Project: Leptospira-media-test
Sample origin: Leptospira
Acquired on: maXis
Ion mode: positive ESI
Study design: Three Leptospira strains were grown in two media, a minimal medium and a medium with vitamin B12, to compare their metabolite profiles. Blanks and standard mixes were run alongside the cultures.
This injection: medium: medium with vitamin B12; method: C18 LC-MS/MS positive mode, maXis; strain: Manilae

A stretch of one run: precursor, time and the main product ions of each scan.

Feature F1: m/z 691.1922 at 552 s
(223.0608 3.1)
(224.0633 2.4)
(297.0839 3.7)
(299.0609 4.2)
(300.0649 3.6)
(301.0605 8.2)
(356.0688 3.5)
(357.0655 5.0)
(689.2390 4.5)
(691.1904 100.0)

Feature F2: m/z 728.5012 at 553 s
(389.2588 5.0)
(728.4994 100.0)

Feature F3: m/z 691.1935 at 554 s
(223.0621 2.7)
(224.0655 3.2)
(285.0037 2.5)
(287.0134 3.7)
(299.0592 8.1)
(300.0572 4.8)
(301.0594 6.4)
(355.0671 2.8)
(357.0715 3.8)
(689.2310 3.6)
(691.1901 100.0)

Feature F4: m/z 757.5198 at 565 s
(447.3003 4.3)
(737.5126 3.9)
(755.4470 4.1)
(757.5156 100.0)

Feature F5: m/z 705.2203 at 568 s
(384.3237 20.3)
(385.3309 14.4)
(401.3523 6.0)
(666.5991 4.9)
(703.2592 8.4)
(705.2231 100.0)

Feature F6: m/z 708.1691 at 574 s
(223.0617 5.6)
(285.0096 9.0)
(287.0056 4.5)
(299.0641 11.2)
(300.0622 7.5)
(301.0573 9.8)
(302.0582 4.0)
(355.0693 15.2)
(356.0708 12.9)
(357.0684 19.4)
(358.0702 11.1)
(359.0305 5.9)
(360.0332 6.4)
(361.0266 7.4)
(372.1086 4.0)
(373.1065 7.0)
(375.0826 4.1)
(381.3825 5.9)
(431.0880 4.3)
(705.2075 7.3)
(706.2089 6.5)
(708.1696 100.0)

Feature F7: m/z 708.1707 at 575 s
(223.0648 10.7)
(299.0618 19.3)
(300.0622 8.0)
(301.0599 9.3)
(355.0643 7.6)
(356.0705 12.3)
(357.0700 20.5)
(358.0691 12.7)
(359.0288 7.1)
(360.0303 12.0)
(361.0293 15.8)
(362.0293 9.7)
(373.0960 19.3)
(431.0876 10.1)
(705.2066 45.7)
(706.2104 35.9)
(708.1699 100.0)

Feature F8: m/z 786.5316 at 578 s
(117.0910 5.6)
(184.0723 5.5)
(313.2133 3.5)
(786.5374 100.0)

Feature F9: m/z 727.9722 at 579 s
(533.3435 9.7)
(591.3735 9.2)
(704.4506 9.5)
(704.9653 10.7)
(727.9736 100.0)

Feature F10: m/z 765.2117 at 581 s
(108.0852 1.7)
(223.0649 2.9)
(225.0554 1.2)
(285.0110 1.4)
(287.0074 2.3)
(297.0879 1.2)
(299.0645 6.0)
(300.0630 3.7)
(301.0580 3.1)
(355.0681 7.8)
(356.0722 5.9)
(357.0683 6.4)
(358.0702 2.9)
(359.0264 2.2)
(361.0271 2.9)
(371.0984 1.2)
(372.0990 1.8)
(373.0978 4.0)
(430.0925 1.3)
(431.0892 2.8)
(763.2457 1.4)
(765.2109 100.0)

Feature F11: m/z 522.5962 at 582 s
(300.0652 4.6)
(522.5972 100.0)

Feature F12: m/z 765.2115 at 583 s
(149.0448 2.8)
(223.0635 3.9)
(224.0651 2.8)
(225.0587 3.1)
(285.0092 2.7)
(286.0024 2.0)
(287.0103 3.7)
(297.0811 2.5)
(299.0598 4.6)
(300.0684 2.4)
(301.0608 3.5)
(355.0701 4.5)
(356.0675 5.3)
(357.0709 10.9)
(359.0283 3.0)
(360.0251 2.2)
(361.0305 4.2)
(373.0980 2.2)
(430.0875 2.4)
(431.0899 3.3)
(763.2484 9.3)
(765.2107 100.0)

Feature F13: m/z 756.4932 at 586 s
(87.0445 5.3)
(355.0680 10.5)
(533.3308 6.1)
(649.4180 6.9)
(733.4855 5.1)
(756.4917 100.0)

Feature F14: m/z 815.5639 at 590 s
(223.0639 7.5)
(224.0654 5.0)
(355.0741 11.1)
(563.3745 5.4)
(737.5024 4.2)
(815.5594 100.0)

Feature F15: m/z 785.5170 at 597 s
(299.0644 5.4)
(359.0298 6.9)
(359.2046 5.1)
(417.2437 5.3)
(475.2839 5.1)
(533.3328 5.2)
(649.3998 4.8)
(763.0136 6.7)
(782.2006 4.9)
(782.2564 7.6)
(783.2173 4.7)
(785.5161 100.0)

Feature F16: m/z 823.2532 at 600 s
(108.0831 4.0)
(115.0748 3.2)
(117.0913 7.0)
(137.1063 3.5)
(149.0561 2.8)
(157.1241 3.5)
(175.1328 10.1)
(233.1744 3.0)
(285.0092 5.5)
(297.0812 5.8)
(299.0632 11.2)
(300.0602 8.1)
(301.0574 6.7)
(302.0574 2.6)
(355.0736 6.0)
(356.0667 5.1)
(357.0664 7.9)
(359.0223 2.5)
(360.0270 3.4)
(371.1029 2.5)
(429.0884 2.8)
(823.2534 100.0)

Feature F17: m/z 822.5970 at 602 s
(87.0450 34.3)
(108.0868 84.0)
(115.0743 81.2)
(117.0916 100.0)
(137.1089 23.2)
(166.1272 32.3)
(175.1331 93.4)
(223.0659 33.7)
(233.1751 59.1)
(285.0089 30.9)
(297.0799 41.7)
(299.0657 52.8)
(301.0597 24.3)
(355.0706 77.9)
(356.0721 59.7)
(357.0736 28.7)
(359.0287 38.9)
(371.0890 28.4)
(372.0969 50.5)
(429.0881 35.4)
(430.0914 26.8)
(447.1096 23.2)

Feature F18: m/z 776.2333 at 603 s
(167.0551 9.1)
(223.0633 27.8)
(225.0438 10.3)
(239.0947 7.0)
(281.0532 10.4)
(285.0108 13.5)
(297.0808 10.8)
(299.0626 54.3)
(300.0682 11.4)
(355.0695 100.0)
(356.0713 36.3)
(357.0692 22.7)
(359.0282 35.2)
(360.0294 10.8)
(361.0279 11.1)
(371.1009 34.1)
(372.1001 16.1)
(373.0867 10.0)
(415.0365 7.3)
(429.0891 26.4)
(430.0918 10.0)
(445.1221 9.7)

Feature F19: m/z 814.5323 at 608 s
(87.0432 6.1)
(190.8988 5.6)
(299.0593 5.3)
(355.0735 5.4)
(359.0202 5.9)
(814.5359 100.0)

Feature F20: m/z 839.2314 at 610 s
(223.0632 7.0)
(224.0666 5.9)
(225.0524 3.6)
(285.0132 3.5)
(299.0635 13.9)
(300.0634 9.4)
(301.0618 5.9)
(355.0684 14.3)
(356.0737 7.2)
(357.0713 7.6)
(359.0297 12.0)
(360.0309 5.1)
(361.0246 15.0)
(371.1019 6.4)
(373.0989 4.9)
(429.0885 6.8)
(430.0938 6.2)
(431.0885 7.6)
(445.1205 3.2)
(446.1270 5.0)
(448.1194 4.0)
(839.2296 100.0)

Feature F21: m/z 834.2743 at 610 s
(167.0564 13.8)
(223.0636 58.3)
(224.0660 15.2)
(281.0507 16.0)
(285.0096 17.7)
(297.0840 46.4)
(299.0616 100.0)
(300.0643 29.7)
(301.0627 16.7)
(355.0710 81.9)
(356.0724 25.6)
(357.0680 22.7)
(359.0281 84.3)
(360.0299 35.7)
(361.0254 14.9)
(371.1021 31.8)
(372.0989 17.0)
(415.0369 22.4)
(429.0871 58.5)
(430.0882 33.1)
(431.0931 15.1)
(445.1243 35.0)

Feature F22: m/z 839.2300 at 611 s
(167.0597 4.2)
(223.0629 14.2)
(224.0636 4.3)
(225.0447 5.5)
(227.0410 4.1)
(286.0145 4.5)
(299.0614 14.7)
(300.0642 12.1)
(301.0659 7.6)
(355.0706 16.9)
(356.0705 7.0)
(357.0680 9.9)
(359.0267 11.2)
(360.0291 7.7)
(361.0283 11.5)
(429.0870 5.4)
(430.0844 6.1)
(431.0901 10.6)
(432.0959 3.8)
(506.1106 4.7)
(837.2652 20.3)
(839.2314 100.0)

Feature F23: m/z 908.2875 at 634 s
(149.0442 9.1)
(223.0651 20.5)
(281.0520 13.3)
(285.0115 9.8)
(297.0827 25.7)
(298.0827 9.6)
(299.0618 81.7)
(300.0643 19.1)
(301.0609 9.5)
(355.0707 100.0)
(356.0710 33.4)
(357.0668 9.0)
(359.0288 34.0)
(360.0281 14.3)
(371.1032 38.1)
(372.1038 13.0)
(373.0917 10.4)
(415.0393 16.1)
(429.0901 28.4)
(430.0862 11.8)
(445.1187 16.2)
(503.1111 12.6)

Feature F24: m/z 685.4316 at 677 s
(386.3392 1.9)
(497.2778 1.8)
(552.3272 2.0)
(608.3930 1.8)
(609.3933 2.0)
(685.4358 100.0)

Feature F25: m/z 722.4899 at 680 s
(439.2052 16.2)
(440.2088 7.2)
(495.2663 86.9)
(496.2685 26.2)
(497.2751 4.1)
(551.2411 3.4)
(551.3323 98.7)
(552.3336 41.6)
(553.3334 6.6)
(607.3928 100.0)
(608.3948 46.8)
(609.4054 8.7)
(663.4537 87.3)
(664.4539 33.5)
(665.4644 12.2)
(685.4368 63.4)
(686.4440 15.4)
